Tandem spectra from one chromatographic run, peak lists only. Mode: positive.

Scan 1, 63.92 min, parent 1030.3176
       m/z   Relative
  100.9347          4
  103.1202          3
  128.1083          3
  163.0593          6
  166.8370          3
  211.8665          4
  219.0747          3
  223.0641          5
  237.0788        100
  238.0795         40
  239.0753         41
  240.0767          6
  294.8557          3
  312.0995          4
  471.8831          3
  538.8593          3
  576.7241          3
 1004.9363          3

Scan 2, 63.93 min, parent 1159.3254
       m/z   Relative
  281.1902         23
  341.0794         53
  342.1100         25
  355.1381         69
  357.1524         45
  371.1956         26
  372.1822        100
  429.2236         57
  430.1745         36
  432.0496         22
  446.2256         61
  447.1497         35
  835.8376         67
  999.9662         28
 1101.1423         50
 1112.4386         50
 1143.3676         75
 1144.1677         50

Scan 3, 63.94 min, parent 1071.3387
       m/z   Relative
  267.0728         37
  280.9936         34
  325.0533         44
  340.9933         49
  342.0153         55
  355.0234        100
  356.0952         56
  371.0949         58
  372.1141         70
  429.1477         58
  430.1232         33
  445.1976         49
  446.0723         86
  503.9253         15
  519.2550         20
  520.4681         17
  741.7079         23
 1053.1355         60

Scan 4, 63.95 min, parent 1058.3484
       m/z   Relative
  267.0342         37
  431.2299         31
  649.5413         43
  650.7297         30
  651.6294         44
  652.6152         31
  858.2429         38
  942.0551         33
  950.0790         28
  978.2596         30
  981.1791        100
  983.9021         27
  984.9611         39
  998.8372         50
  999.7983         54
 1009.4094         40
 1022.2861         29
 1040.1782         89

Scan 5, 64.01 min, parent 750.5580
       m/z   Relative
  124.9996          3
  146.9818          7
  184.0731         51
  185.0768         12
  186.0777          6
  327.0781         39
  453.2187         81
  579.3593        100
  586.5915          1
  626.5834         12
  705.4999         66

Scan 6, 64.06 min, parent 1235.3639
       m/z   Relative
  268.7466         16
  429.1655         29
  430.2134         20
  501.5188         16
  504.2332         28
  587.5317         28
  620.1878         17
  681.0398         22
  688.4120         17
  774.6200         16
  780.9213         22
  937.9664         19
 1164.7399         19
 1175.1699         22
 1180.7946         17
 1187.4069        100
 1188.1414         16
 1201.4316         41

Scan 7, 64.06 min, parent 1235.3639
       m/z   Relative
  355.0592         36
  429.1424         22
  503.2818         33
  699.8856         18
  767.6995         28
  857.4214         24
  947.9462         30
  966.1993         18
 1020.1376         39
 1021.7446         37
 1066.2279         18
 1175.0935         34
 1184.1776         19
 1185.0365         19
 1185.8230         17
 1186.4268        100
 1200.4375         84
 1217.0448         40

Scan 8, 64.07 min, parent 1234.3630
       m/z   Relative
  341.1103         28
  355.0873         13
  429.1338         28
  502.9168         12
  608.3829         15
  610.4769         12
  629.3628         11
  750.5382         14
  813.8767         18
  978.7239         11
 1136.6427         17
 1169.0610         14
 1178.8721         16
 1184.3499         15
 1185.4269        100
 1199.4669         18
 1216.2301         34
 1217.1823         20

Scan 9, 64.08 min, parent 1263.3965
       m/z   Relative
  281.0339         33
  325.0320         18
  326.9032         29
  341.1456         36
  355.0707         70
  356.0956         43
  357.1627         21
  372.1072         23
  429.1775        100
  430.1199         57
  431.1143         26
  445.0616         15
  503.1698         21
  504.0755         34
  505.2310         42
 1187.3730         68
 1201.5143         40
 1246.4717         31

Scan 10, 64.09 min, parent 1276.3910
       m/z   Relative
  267.0026         25
  481.2828         36
  503.1253         34
  634.3444         31
  684.4541         54
  807.7794         26
  811.8088         30
  878.6227         46
  914.9637         50
  969.8271         31
  984.9404         45
 1084.2529         33
 1102.0514         31
 1136.8395         46
 1154.9692         26
 1169.7444         34
 1216.9159        100
 1260.0980         49

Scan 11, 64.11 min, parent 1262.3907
       m/z   Relative
  281.0450         51
  282.2270         17
  341.0975         32
  341.9861         22
  355.1350        100
  356.0646         38
  372.3672         17
  429.0795         65
  430.2061         40
  503.1922         37
  504.2369         61
  635.2764         29
  682.7587         15
  725.4045         17
 1101.8688         21
 1185.8010         25
 1186.6554         42
 1200.4364         31

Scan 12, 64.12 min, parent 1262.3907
       m/z   Relative
  281.0865         36
  325.0013         19
  326.9597          8
  341.0455         45
  355.0454        100
  355.6531         12
  369.2024          9
  371.1266         15
  429.1765         81
  445.1539          9
  503.1143         64
  577.2600          9
  868.2563          7
 1169.3945          9
 1185.3909         27
 1199.2516         20
 1219.9540         10
 1244.5920         13

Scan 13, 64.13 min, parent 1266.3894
       m/z   Relative
  283.9618         16
  341.3075         16
  354.9897         31
  356.1351         24
  358.2119         22
  371.0165         13
  429.1159         65
  430.3235         49
  431.0317         40
  503.9572         30
  505.3155         37
  827.1772         19
  967.1998         17
 1189.1688         81
 1190.0745         12
 1203.1880        100
 1218.1255         13
 1231.1619         19

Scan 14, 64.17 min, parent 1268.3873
       m/z   Relative
  283.0664         36
  356.0775        100
  357.1633         34
  432.2488         27
  433.1126         30
  445.1881         29
  503.2531         24
  505.9917         33
  507.2046         41
  892.5049         57
  931.0049         40
 1191.2589         65
 1205.6427         81
 1217.9008         34
 1225.4658         23
 1250.2434         34
 1250.9110         61
 1268.3737         70

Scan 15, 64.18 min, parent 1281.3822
       m/z   Relative
  367.2694         17
  429.4587         15
  817.6223         34
  832.4590         20
  860.6307         31
  931.7490         19
  979.8544         23
 1001.3240         16
 1065.9845         16
 1076.8727         17
 1109.8831         16
 1188.9808         20
 1193.7794         15
 1196.6741         16
 1218.2771         14
 1245.0753         28
 1263.0908         49
 1264.0494        100

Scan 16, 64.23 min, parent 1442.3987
       m/z   Relative
  503.3584         23
  577.3049         23
  706.6455         54
  727.2087         40
  746.7960         33
  776.5276         25
  843.6683         78
  845.5709         27
  851.5657         67
  892.6509         27
  980.2703         26
 1043.6389         36
 1161.6111         24
 1187.6086         62
 1202.5867         25
 1368.4150        100
 1384.5007         74
 1400.4507         30

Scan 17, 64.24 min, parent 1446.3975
       m/z   Relative
  573.8033         16
  597.7253          7
  599.6201         19
  845.6949         26
  846.9474         17
  847.5931         81
  854.2828         25
  873.6208        100
  900.1055         27
 1058.3036         42
 1165.2338         20
 1183.7854         12
 1335.0775          7
 1358.8904         16
 1429.4117         14

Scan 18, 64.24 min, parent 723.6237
       m/z   Relative
  386.3564         10
  411.4152         10
  421.3641         12
  471.2102          9
  551.5208          7
  577.7096         10
  599.6587        100
  625.7156         29
  642.7649         11
  660.6827         27
  663.5170         12
  664.3693         14
  678.6947         28
  681.6726         12
  687.6569         10
  691.6860         14
  705.5671         33
  706.6261         54

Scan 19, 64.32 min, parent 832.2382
       m/z   Relative
  149.0450         34
  167.0555          7
  221.0845         41
  225.0431         19
  239.0950         20
  266.9991          5
  281.0515         36
  285.0099         26
  299.0621         45
  326.9658          3
  341.0182         17
  344.9767         11
  355.0702        100
  359.0289         26
  400.9852          9
  415.0371         22
  418.9956          5
  429.0890          6

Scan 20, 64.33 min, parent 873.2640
       m/z   Relative
  184.1633         15
  543.5172         11
  571.5242         12
  599.6146         30
  687.6646         17
  690.6315          7
  731.6868         12
  732.7462         11
  754.7198         11
  785.0863         14
  812.7494         14
  813.6656        100
  814.6825         45
  827.8875         11
  829.6664         27
  854.9099         37
  855.9619         17
  857.2582          8

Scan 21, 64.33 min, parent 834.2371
       m/z   Relative
  149.0449         61
  221.0843         61
  225.0429         27
  239.0949         28
  281.0512         44
  283.0487         17
  285.0097         33
  299.0619         55
  300.0623         20
  301.0590         22
  341.0177         19
  355.0699        100
  356.0706         50
  357.0678         67
  359.0289         24
  361.0259         17
  415.0367         17
  417.0349         18

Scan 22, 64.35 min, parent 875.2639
       m/z   Relative
  184.0847          7
  471.4238          5
  601.6448          6
  687.1234          7
  690.9764         10
  733.7775        100
  734.7535         55
  751.7494          5
  755.7810          5
  795.8851          4
  800.8049          5
  815.6615         11
  816.7229         18
  829.7498          5
  831.5758         73
  832.6528         52
  833.3931          7
  856.9749          6

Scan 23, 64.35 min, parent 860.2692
       m/z   Relative
  208.0219         14
  281.0312         15
  355.1028         95
  429.0604         25
  577.3030         17
  653.6752         38
  674.5946         82
  675.6344         60
  677.6906         37
  719.7710         21
  762.5850         20
  772.6848         41
  773.6229         57
  800.6521         67
  801.5250        100
  815.1543         22
  841.8683         50
  843.6096         17

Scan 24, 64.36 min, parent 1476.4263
       m/z   Relative
  321.2636          4
  601.5377         26
  602.5184         14
  603.7326         21
  626.5672         11
  627.5338         24
  873.6958         19
  874.6278         92
  875.7407         20
  876.5350        100
  877.6830         19
  900.7523          4
  901.5577         10
 1271.3604         14

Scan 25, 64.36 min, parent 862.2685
       m/z   Relative
  207.9624         11
  280.9836          7
  355.1134          7
  356.1492          8
  357.0126         12
  579.1084          6
  589.8007          7
  671.5585          8
  677.6691         24
  679.6329          8
  763.5781         13
  775.6826         25
  801.7249          8
  802.6823        100
  803.6389         47
  817.1116         17
  843.7715          8
  844.7667         15

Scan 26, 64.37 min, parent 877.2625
       m/z   Relative
  371.3212         21
  446.2344          8
  595.4646          9
  602.5818          8
  605.7195          8
  694.4840          8
  735.6674         87
  736.7780        100
  753.8522          8
  777.9043          9
  793.9369          9
  813.8647         19
  817.7754         15
  831.8073         16
  833.7240         68
  834.6921          9
  859.1368         19
  859.9047         25

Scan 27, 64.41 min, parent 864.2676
       m/z   Relative
  184.0402          6
  401.1655         10
  431.2136          6
  549.4872          8
  562.7760          6
  656.8053         10
  678.6627         15
  679.6975          7
  681.7772         11
  777.4928          8
  782.9148          7
  801.5126          9
  804.5767         44
  805.6489        100
  818.7874         11
  819.5669          8
  833.7194          9
  846.7362         11

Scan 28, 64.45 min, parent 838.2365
       m/z   Relative
  146.9816         42
  149.0447         26
  184.0730         35
  221.0840         15
  223.0807         16
  283.0479         15
  287.0064         12
  299.0613         12
  301.0585         21
  355.0702         13
  356.0698         20
  357.0675         44
  358.0677         28
  359.0648         30
  654.6113        100
  655.6252         27
  778.6048         45
  779.6179         12

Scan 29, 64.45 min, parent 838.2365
       m/z   Relative
  281.0071          6
  282.9899         10
  284.0212          6
  355.0458         10
  356.0344         14
  357.0338         41
  358.0270         28
  359.0188         26
  360.0417         10
  361.0576          6
  506.2471          5
  507.1654          7
  653.6544         10
  655.6755          9
  777.6285          8
  778.6182        100
  779.5858         73
  838.2244         17

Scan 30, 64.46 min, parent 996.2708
       m/z   Relative
  207.0363          5
  237.0171        100
  266.9704          4
  281.0786          5
  311.0876         19
  340.9461          6
  355.0222         13
  371.0458         12
  385.0823          5
  429.0492          9
  445.1192          7
  459.1343          7
  503.1586          6
  519.0657          3
  533.2175          6
  607.2418          8
  681.2299          7
  964.3346          4

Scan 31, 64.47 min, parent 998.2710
       m/z   Relative
  154.8581          2
  207.0657          2
  223.0631          5
  237.0790        100
  238.0795         23
  239.0758         17
  242.8219          2
  311.0989          4
  317.1170          2
  379.0258          2
  380.0210          2
  383.3275          2
  420.2074          2
  447.8247          2
  659.4573          2
  762.3866          2
  842.4351          2
  921.1198          2

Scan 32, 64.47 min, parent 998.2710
       m/z   Relative
  207.0754          5
  237.0656        100
  238.0373         36
  239.1405         31
  266.9776          6
  311.1644         15
  312.0699          8
  313.1050          6
  355.1089          6
  357.0775          8
  371.0954          9
  373.1920          6
  445.1243          6
  607.3188          6
  608.3019          6
  683.2534          8
  835.8750         13
  836.7417          9

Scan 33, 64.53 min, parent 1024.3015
       m/z   Relative
  669.8042         13
  686.7492         13
  756.6229         21
  808.9409         19
  812.0110         12
  836.0808         24
  836.8640         15
  838.8654         24
  841.8677         15
  862.7826         14
  947.4495         27
  949.9818         13
  961.7434         12
  963.9817         19
  966.9177         15
  980.1063         18
 1005.9540         72
 1007.0310        100

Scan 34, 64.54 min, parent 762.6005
       m/z   Relative
  184.0033        100
  185.0060          4
  524.4573          1
  577.5707          6
  607.5031          2
  621.7136          6
  638.6475          1
  663.5094         19
  699.7656          1
  717.6653          5
  719.4053          1
  743.8595          1
  744.7271          2

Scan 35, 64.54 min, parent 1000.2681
       m/z   Relative
  134.0641          6
  155.8048          5
  155.8913          5
  163.0583          6
  223.0628         14
  225.0601          7
  237.0790        100
  238.0799         38
  239.0757         37
  316.9012          4
  723.0027          7
  933.8886          5

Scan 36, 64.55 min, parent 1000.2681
       m/z   Relative
  237.0291        100
  238.0161         52
  239.0757         68
  239.9880         12
  311.1456         14
  356.0845         12
  357.1633         12
  371.0963         12
  372.2013          9
  373.1674          9
  431.1580         12
  684.2693          9
  685.3240         11
  837.7825         11
  838.7252         23
  915.6908          9
  981.9572         12
  982.8041         12

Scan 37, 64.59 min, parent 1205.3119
       m/z   Relative
  341.0733         67
  343.0946         16
  355.0976        100
  371.2766         14
  429.1956         31
  430.1108         11
  431.3845         15
  445.1021         34
  503.1964         19
  509.4798         12
  596.7126         11
  787.6239         18
  824.8921         23
  845.8158         14
 1104.0764         11
 1117.9978         10
 1188.2264         34
 1189.0861          9

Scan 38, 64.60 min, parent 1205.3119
       m/z   Relative
  266.9655         44
  281.0131         27
  324.9681         19
  340.7396         15
  342.1459         22
  355.0966         62
  371.1740         97
  372.0847         31
  429.1800        100
  430.0996         41
  445.1843         70
  446.2002         15
  503.1628         18
  519.3995         20
  811.7195         15
  985.6290         18
 1169.5660         17
 1187.0361         21

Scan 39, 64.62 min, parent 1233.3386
       m/z   Relative
  341.2039         51
  355.0599         89
  355.8876         47
  371.1501         87
  372.0922         46
  429.1472        100
  445.2009         62
  577.4315         30
  812.7014         26
  836.7810         42
  842.9156         30
  900.8500         25
 1010.3956         32
 1053.3497         26
 1058.1539         36
 1075.0381         40
 1092.8770         27
 1215.3083         43

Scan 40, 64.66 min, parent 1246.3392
       m/z   Relative
  408.4332        100
  419.2947         33
  516.4131         46
  637.5479         53
  663.5045         53
  812.5024         47
  814.9591         43
  826.3018         69
  963.5999         68
  991.2094         48
 1046.1901         59
 1051.7498         78
 1056.2329         34
 1104.4441         81
 1106.5944         56
 1111.0658         48
 1187.1523         62
 1190.5001         69

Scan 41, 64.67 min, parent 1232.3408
       m/z   Relative
  250.9579         25
  341.2603         29
  355.2253         54
  371.3932         36
  415.2068         32
  417.4161         39
  429.4422         51
  445.1363         63
  503.2769         27
  560.4351         31
  579.2815         23
  622.4515         42
 1145.9595         27
 1146.5676         44
 1172.2217         27
 1214.3145         80
 1215.2791        100
 1216.2968         36

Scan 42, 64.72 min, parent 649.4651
       m/z   Relative
  347.2411          4
  348.1967          5
  385.2044          5
  386.2505          9
  387.2230          4
  441.3190         42
  442.3130        100
  443.3135         48
  591.4893          2
  592.4550         27
  593.4496         29

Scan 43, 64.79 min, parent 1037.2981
       m/z   Relative
  384.2648         32
  402.4334        100
  412.2764         30
  430.3588         81
  629.6238         21
  730.6301         13
  755.6516         31
  756.6448         13
  809.6611         12
  839.8141         14
  902.5046         11
  923.9595         11
  976.3259         13
  977.9709         19
  979.8165         12
 1000.7203         12
 1018.8995         47
 1020.0051         96

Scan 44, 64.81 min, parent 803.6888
       m/z   Relative
  184.0251        100
  184.9975         22
  186.0417          8
  547.4935          4
  549.4715          2
  575.5977          1
  661.6685          3
  662.6722         32
  679.6387          3
  743.5653          1
  744.6069          3
  747.3010         10
  748.2749          5
  759.5929          4
  760.5654         10
  784.8167          8
  785.7389         24
  786.5458          2

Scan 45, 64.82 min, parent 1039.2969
       m/z   Relative
  402.2145         32
  413.2220         14
  431.2146         14
  823.8503         32
  824.7982         16
  835.7974        100
  836.7615         11
  845.5073         12
  856.4318         12
  867.3243         14
  951.0857         22
  967.0229         21
  978.3601         20
  979.5559         11
 1003.8809         29
 1007.7594         10
 1021.0026         88
 1022.0685         67

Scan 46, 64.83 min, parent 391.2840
       m/z   Relative
   71.1037         13
  113.0957         33
  148.9654         95
  166.9698         21
  195.0873          1
  259.9637          2
  261.0434         24
  279.0953        100
  279.8397          2
  289.2574          2
  331.2273          1
  333.2910          1
  345.1958          1
  346.2544          2
  373.2838         10
  374.2851          3

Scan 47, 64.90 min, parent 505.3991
       m/z   Relative
  281.0470         15
  281.9860         10
  283.0961         24
  343.1261          9
  357.2733          7
  417.0847         19
  429.2939          7
  442.3434          6
  445.4443         13
  447.2341         13
  459.3983         12
  460.3689         38
  461.3002          6
  463.3580          7
  469.4350         11
  487.4083        100
  488.2751         18
  489.1748         10

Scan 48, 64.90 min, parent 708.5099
       m/z   Relative
   95.0855          3
   97.1007          1
  109.1014          2
  123.1168          1
  184.0731          6
  185.0758          1
  383.1413          2
  407.3146          4
  411.3444          2
  439.2026         19
  495.2654        100
  551.3274         50
  607.3900         11

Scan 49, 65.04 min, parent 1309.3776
       m/z   Relative
  326.9671          6
  341.0380         21
  356.1526         21
  357.0726          9
  369.1732          7
  372.1168          9
  503.1798          9
  504.2379         26
  505.0427         20
  551.0985          8
  725.3266         10
 1094.0942          8
 1244.5979         10
 1250.1447         14
 1261.0181        100
 1262.2445          8
 1275.4779         35
 1278.3936         15

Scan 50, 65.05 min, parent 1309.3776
       m/z   Relative
  341.0982          6
  353.1272          4
  355.0968         14
  368.9933         12
  429.1350         10
  430.3731         12
  504.0775          4
  577.3219          4
  578.1207          5
  741.9336          4
  798.3115          3
  883.7728          3
 1020.0909          3
 1022.4041          4
 1238.1891          8
 1259.3132         28
 1260.4227        100
 1274.3989         21

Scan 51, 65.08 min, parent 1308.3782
       m/z   Relative
  325.0110         12
  340.9834         10
  355.0489         22
  373.0710          4
  429.1993         19
  503.1555         14
  577.1800          8
  672.7634          5
  799.3566          4
  813.7677          4
 1235.1486          7
 1243.0386         15
 1249.9746          5
 1258.7913         59
 1259.4539        100
 1273.3175         27
 1278.8370          5
 1289.8979          4

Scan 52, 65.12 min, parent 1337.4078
       m/z   Relative
  280.9814         17
  283.0325         27
  327.0571         17
  355.1279         26
  415.0832         13
  417.1747         15
  429.2621         61
  430.1358         26
  445.1822         15
  503.1887         74
  504.2554         37
  505.1747         39
  943.1382         17
 1054.0562         14
 1222.2183         18
 1261.4282         34
 1275.2898        100
 1276.3889         17

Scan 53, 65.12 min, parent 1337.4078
       m/z   Relative
  281.1963         18
  282.0174         13
  341.0356         16
  355.1303         37
  415.2747         26
  429.1833        100
  430.1545         65
  503.1385         57
  504.2064         25
  576.5082         16
  777.7271         15
  799.1477         15
 1167.9233         13
 1259.7057         38
 1260.4152         22
 1273.6923         17
 1274.3007         27
 1275.2657         27

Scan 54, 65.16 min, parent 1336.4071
       m/z   Relative
  281.1998         46
  295.1922         11
  325.0640         18
  341.0916         79
  355.1267         85
  369.1903          8
  371.1979         12
  429.1859        100
  445.0979         12
  503.0388         97
  577.1831         19
  893.1254         13
  966.2277          8
 1258.8810         41
 1259.5173         24
 1273.0767         46
 1273.8488         11
 1318.4194          9

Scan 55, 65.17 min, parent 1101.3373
       m/z   Relative
  149.0449          2
  163.0601          5
  173.1764          2
  223.0643          7
  225.0427          4
  237.0787        100
  238.0792         20
  239.0757         16
  251.9933          2
  311.0993          4
  343.7802          2
  351.0214          2
  355.0748          3
  601.1876          2
  630.6014          2
  650.4391          2
  928.1324          2
  949.3114          2

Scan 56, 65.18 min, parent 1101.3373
       m/z   Relative
  149.0449          5
  163.0606          6
  181.0695          1
  197.1335          1
  207.0654          2
  221.0848          2
  223.0634         13
  224.0627          2
  225.0430          6
  237.0789        100
  238.0794         25
  241.0383          1
  311.0987          4
  312.0988          2
  348.1305          1
  358.6946          1
  562.9435          1
  590.6432          1

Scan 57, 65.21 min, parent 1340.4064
       m/z   Relative
  280.9920         23
  342.1365         30
  355.1599         65
  357.0851         47
  357.9894         24
  416.2546         28
  429.1772         80
  430.1304         56
  431.1834        100
  445.0932         62
  488.9451         40
  504.2034         35
  505.1401         84
 1023.7228         33
 1100.3634         46
 1251.0768         38
 1263.6147         48
 1277.5405         34

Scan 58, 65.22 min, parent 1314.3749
       m/z   Relative
  286.0381         24
  354.8974         22
  357.2091         37
  434.2800         35
  729.1334         40
 1023.1992         27
 1031.7640         27
 1265.4573        100

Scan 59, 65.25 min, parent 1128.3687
       m/z   Relative
  236.9317          7
  356.0400          8
  475.1915          6
  677.6047          6
  830.2224          7
  850.7322          6
  908.8539          7
 1049.6520          6
 1051.8395         17
 1052.4895         18
 1066.0746          7
 1083.6780         32
 1084.7397        100
 1085.9456          7
 1092.9812          8
 1110.4082          6
 1111.1564          9
 1112.0778         23

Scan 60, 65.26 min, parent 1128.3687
       m/z   Relative
  429.2108          9
  448.4883          3
  461.2067          5
  544.5145          3
  753.7792          4
  755.5446          5
  783.9462          5
  824.8384          3
  875.4341          5
  912.1160          8
 1010.8904          4
 1028.0490          5
 1051.4059         27
 1052.2153          5
 1065.0471          3
 1083.7692        100
 1084.8345          7
 1110.2173         14

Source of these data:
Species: Mus musculus
Instrument: LTQ Orbitrap Velos Pro
Preparation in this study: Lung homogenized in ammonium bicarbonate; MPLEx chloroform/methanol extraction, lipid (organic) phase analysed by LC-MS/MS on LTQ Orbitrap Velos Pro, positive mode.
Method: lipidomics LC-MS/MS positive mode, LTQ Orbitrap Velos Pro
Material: lung
Time: 1 days
Dataset: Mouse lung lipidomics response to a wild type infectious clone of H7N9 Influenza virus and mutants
